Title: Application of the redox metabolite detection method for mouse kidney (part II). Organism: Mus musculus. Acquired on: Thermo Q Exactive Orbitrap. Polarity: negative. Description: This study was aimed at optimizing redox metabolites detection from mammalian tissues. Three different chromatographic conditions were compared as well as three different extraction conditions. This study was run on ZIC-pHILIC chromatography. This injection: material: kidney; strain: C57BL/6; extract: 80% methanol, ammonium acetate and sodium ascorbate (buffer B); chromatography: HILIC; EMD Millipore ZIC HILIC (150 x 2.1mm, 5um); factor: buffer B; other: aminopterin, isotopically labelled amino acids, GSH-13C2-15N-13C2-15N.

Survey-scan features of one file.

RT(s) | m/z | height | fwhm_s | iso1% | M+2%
470 | 323.079 | 9.7e4 | 7 | - | -
470 | 249.042 | 9.6e4 | 6 | - | -
470 | 138.020 | 9.2e4 | 16 | - | -
470 | 116.035 | 8.9e4 | 22 | - | -
470 | 169.087 | 8.7e4 | 25 | - | -
470 | 281.051 | 8.4e4 | 6 | - | -
470 | 227.071 | 8.0e4 | 4 | - | -
470 | 99.045 | 7.2e4 | 40 | - | -
470 | 214.970 | 6.9e4 | 9 | - | -
470 | 307.048 | 6.4e4 | 7 | - | -
470 | 217.030 | 5.0e4 | 10 | - | -
472 | 73.030 | 4.0e5 | 30 | - | -
472 | 133.087 | 1.4e5 | 39 | - | -
472 | 350.073 | 1.3e5 | 16 | 7 | -
472 | 250.947 | 7.9e4 | 9 | - | -
472 | 262.153 | 6.9e4 | 14 | - | -
472 | 246.057 | 6.4e4 | 10 | - | -
472 | 252.944 | 6.2e4 | 7 | - | -
472 | 372.179 | 5.2e4 | 4 | - | -
472 | 315.094 | 5.0e4 | 4 | - | -
472 | 248.700 | 4.6e4 | 3 | - | -
472 | 220.147 | 4.6e4 | 4 | - | -
473 | 194.986 | 3.4e5 | 27 | - | -
473 | 135.045 | 1.4e5 | 6 | - | -
473 | 255.032 | 1.3e5 | 6 | - | -
473 | 195.811 | 9.1e4 | 6 | - | -
473 | 354.094 | 8.5e4 | 4 | - | -
473 | 239.060 | 7.5e4 | 4 | - | -
473 | 408.967 | 6.6e4 | 4 | - | -
473 | 280.207 | 6.6e4 | 4 | - | -
473 | 296.962 | 6.2e4 | 4 | - | -
473 | 315.020 | 5.8e4 | 6 | - | -
473 | 244.985 | 5.0e4 | 9 | - | -
473 | 315.057 | 4.7e4 | 4 | - | -
475 | 190.987 | 1.6e5 | 7 | - | -
475 | 135.012 | 1.2e5 | 6 | - | -
475 | 381.543 | 1.2e5 | 4 | - | -
475 | 357.030 | 8.6e4 | 4 | - | -
476 | 87.020 | 1.5e5 | 19 | - | -
476 | 158.127 | 1.5e5 | 6 | - | -
476 | 372.115 | 1.3e5 | 13 | - | -
476 | 248.700 | 7.3e4 | 4 | - | -
476 | 321.044 | 6.7e4 | 4 | - | -
476 | 228.205 | 6.7e4 | 4 | - | -
476 | 486.111 | 6.3e4 | 4 | - | -
478 | 135.022 | 2.9e5 | 10 | - | -
478 | 454.154 | 2.5e5 | 9 | - | -
478 | 134.988 | 2.5e5 | 15 | - | -
478 | 198.072 | 2.4e5 | 15 | - | -
478 | 160.098 | 2.3e5 | 16 | - | -
478 | 158.119 | 1.9e5 | 6 | - | -
478 | 430.194 | 1.3e5 | 4 | - | -
478 | 509.026 | 1.0e5 | 4 | - | -
478 | 287.125 | 9.6e4 | 9 | - | -
478 | 224.083 | 7.7e4 | 4 | - | -
478 | 257.114 | 7.3e4 | 4 | - | -
478 | 414.538 | 6.8e4 | 4 | - | -
479 | 135.039 | 3.6e5 | 7 | - | -
479 | 808.122 | 1.7e5 | 10 | - | -
479 | 344.035 | 7.6e4 | 4 | - | -
479 | 259.043 | 7.4e4 | 4 | - | -
480 | 220.119 | 2.2e5 | 3 | - | -
480 | 314.026 | 2.2e5 | 6 | - | -
480 | 245.114 | 2.0e5 | 15 | - | -
480 | 227.071 | 1.2e5 | 4 | - | -
480 | 323.079 | 1.1e5 | 4 | - | -
480 | 279.233 | 1.1e5 | 4 | - | -
480 | 282.061 | 9.2e4 | 4 | - | -
480 | 239.140 | 8.5e4 | 4 | - | -
480 | 302.135 | 8.2e4 | 4 | - | -
480 | 298.047 | 7.1e4 | 4 | - | -
482 | 254.698 | 4.1e5 | 13 | - | -
482 | 451.068 | 3.7e5 | 15 | - | -
482 | 432.173 | 3.4e5 | 9 | - | -
482 | 115.040 | 3.3e5 | 97 | - | -
482 | 132.868 | 2.7e5 | 28 | - | -
482 | 309.023 | 2.3e5 | 19 | - | -
482 | 238.007 | 1.8e5 | 22 | - | -
482 | 99.009 | 1.2e5 | 9 | - | -
482 | 403.063 | 1.0e5 | 10 | - | -
482 | 269.249 | 8.1e4 | 7 | - | -
482 | 240.003 | 7.5e4 | 4 | - | -
482 | 309.063 | 7.0e4 | 4 | - | -
482 | 315.020 | 6.4e4 | 7 | - | -
483 | 241.217 | 1.6e5 | 11 | - | -
483 | 161.026 | 1.6e5 | 9 | - | -
483 | 429.074 | 1.3e5 | 7 | - | -
483 | 102.056 | 1.2e5 | 40 | - | -
483 | 397.023 | 1.1e5 | 6 | - | -
483 | 339.200 | 9.5e4 | 4 | - | -
483 | 295.013 | 9.0e4 | 6 | - | -
483 | 377.124 | 7.4e4 | 4 | - | -
485 | 603.071 | 5.2e4 | 15 | 23 | -
485 | 391.001 | 2.5e5 | 12 | - | -
485 | 445.051 | 1.4e5 | 7 | - | -
485 | 309.014 | 1.1e5 | 8 | - | -
485 | 384.118 | 1.1e5 | 4 | - | -
485 | 241.145 | 9.3e4 | 7 | - | -
485 | 239.016 | 6.5e4 | 6 | - | -
486 | 135.040 | 3.0e5 | 16 | - | -
486 | 135.041 | 2.2e5 | 9 | - | -
486 | 120.012 | 1.8e5 | 16 | - | -
486 | 609.088 | 1.4e5 | 7 | 8 | -
486 | 316.981 | 1.1e5 | 8 | - | -
486 | 282.252 | 1.0e5 | 4 | - | -
486 | 250.947 | 1.0e5 | 7 | - | -
486 | 349.039 | 9.0e4 | 6 | - | -
486 | 252.944 | 8.4e4 | 4 | - | -
486 | 250.145 | 8.2e4 | 4 | - | -
486 | 333.995 | 6.8e4 | 4 | - | -
486 | 259.130 | 6.2e4 | 4 | - | -
486 | 344.991 | 6.0e4 | 4 | - | -
486 | 324.057 | 6.0e4 | 4 | - | -
488 | 341.147 | 2.1e5 | 14 | - | -
488 | 351.008 | 2.2e5 | 19 | - | -
488 | 219.012 | 1.9e5 | 16 | - | -
488 | 116.960 | 1.7e5 | 55 | - | -
488 | 368.158 | 6.3e4 | 7 | - | -
488 | 239.140 | 5.9e4 | 4 | - | -
488 | 467.043 | 5.9e4 | 9 | - | -
488 | 227.072 | 5.8e4 | 4 | - | -
488 | 223.134 | 5.8e4 | 4 | - | -
488 | 235.121 | 5.7e4 | 4 | - | -
488 | 240.007 | 5.0e4 | 4 | - | -
488 | 221.119 | 4.7e4 | 4 | - | -
489 | 281.051 | 1.5e5 | 18 | - | -
489 | 353.005 | 1.2e5 | 6 | - | -
489 | 279.233 | 9.4e4 | 7 | - | -
489 | 221.182 | 7.4e4 | 7 | - | -
489 | 228.205 | 6.0e4 | 4 | - | -
489 | 587.094 | 5.9e4 | 4 | - | -
489 | 357.031 | 5.5e4 | 13 | - | -
489 | 483.115 | 5.1e4 | 4 | - | -
491 | 202.036 | 1.9e5 | 22 | - | -
491 | 197.004 | 1.5e5 | 13 | - | -
491 | 197.987 | 1.1e5 | 7 | - | -
491 | 269.249 | 1.1e5 | 4 | - | -
491 | 397.049 | 8.1e4 | 7 | - | -
491 | 312.168 | 6.2e4 | 6 | - | -
491 | 117.056 | 5.6e4 | 7 | - | -
491 | 473.050 | 4.9e4 | 4 | - | -
491 | 255.032 | 4.7e4 | 6 | - | -
491 | 296.952 | 4.7e4 | 12 | - | -
492 | 220.049 | 1.6e5 | 3 | - | -
492 | 315.031 | 1.3e5 | 10 | - | -
492 | 308.995 | 1.1e5 | 10 | - | -
492 | 113.061 | 8.5e4 | 6 | - | -
492 | 224.083 | 7.3e4 | 7 | - | -
492 | 219.053 | 7.0e4 | 7 | - | -
492 | 261.012 | 6.5e4 | 12 | - | -
492 | 355.056 | 6.5e4 | 12 | - | -
492 | 273.109 | 6.3e4 | 7 | - | -
492 | 244.998 | 5.9e4 | 4 | - | -
492 | 301.104 | 4.7e4 | 4 | - | -
492 | 355.125 | 4.6e4 | 4 | - | -
492 | 497.110 | 4.6e4 | 4 | - | -
494 | 361.073 | 2.7e5 | 9 | - | -
494 | 157.037 | 2.7e5 | 21 | - | -
494 | 239.030 | 2.6e5 | 13 | - | -
494 | 171.103 | 1.6e5 | 62 | - | -
494 | 134.865 | 1.4e5 | 10 | - | -
494 | 131.035 | 1.3e5 | 7 | - | -
494 | 359.065 | 1.2e5 | 12 | - | -
494 | 315.057 | 1.1e5 | 6 | - | -
494 | 185.155 | 1.0e5 | 15 | - | -
494 | 171.066 | 9.5e4 | 10 | - | -
494 | 437.026 | 9.2e4 | 6 | - | -
494 | 339.080 | 8.9e4 | 6 | - | -
494 | 137.941 | 8.0e4 | 10 | - | -
494 | 111.009 | 7.7e4 | 6 | - | -
494 | 345.104 | 6.3e4 | 7 | - | -
494 | 355.066 | 5.3e4 | 9 | - | -
494 | 443.065 | 5.1e4 | 9 | - | -
494 | 259.130 | 5.1e4 | 6 | - | -
494 | 371.067 | 4.9e4 | 7 | - | -
494 | 346.056 | 4.8e4 | 7 | - | -
494 | 616.046 | 4.7e4 | 3 | - | -
495 | 93.035 | 2.5e5 | 173 | - | -
495 | 241.027 | 1.4e5 | 4 | - | -
495 | 220.007 | 1.1e5 | 6 | - | -
495 | 262.976 | 1.0e5 | 4 | - | -
495 | 594.063 | 9.2e4 | 4 | - | -
495 | 226.996 | 8.6e4 | 7 | - | -
495 | 153.019 | 8.0e4 | 6 | - | -
495 | 103.004 | 7.3e4 | 31 | - | -
495 | 383.055 | 7.1e4 | 7 | - | -
495 | 337.013 | 7.0e4 | 7 | - | -
495 | 377.038 | 6.9e4 | 4 | - | -
495 | 361.061 | 6.9e4 | 4 | - | -
495 | 286.046 | 4.8e4 | 6 | - | -
496 | 274.130 | 7.2e4 | 10 | - | -
497 | 163.025 | 1.2e5 | 43 | - | -
497 | 125.900 | 1.1e5 | 16 | - | -
497 | 99.009 | 1.0e5 | 24 | - | -
497 | 118.041 | 8.9e4 | 9 | - | -
497 | 127.076 | 6.7e4 | 6 | - | -
497 | 361.098 | 6.0e4 | 7 | - | -
497 | 249.171 | 5.5e4 | 4 | - | -
497 | 301.031 | 5.5e4 | 4 | - | -
497 | 228.993 | 4.8e4 | 4 | - | -
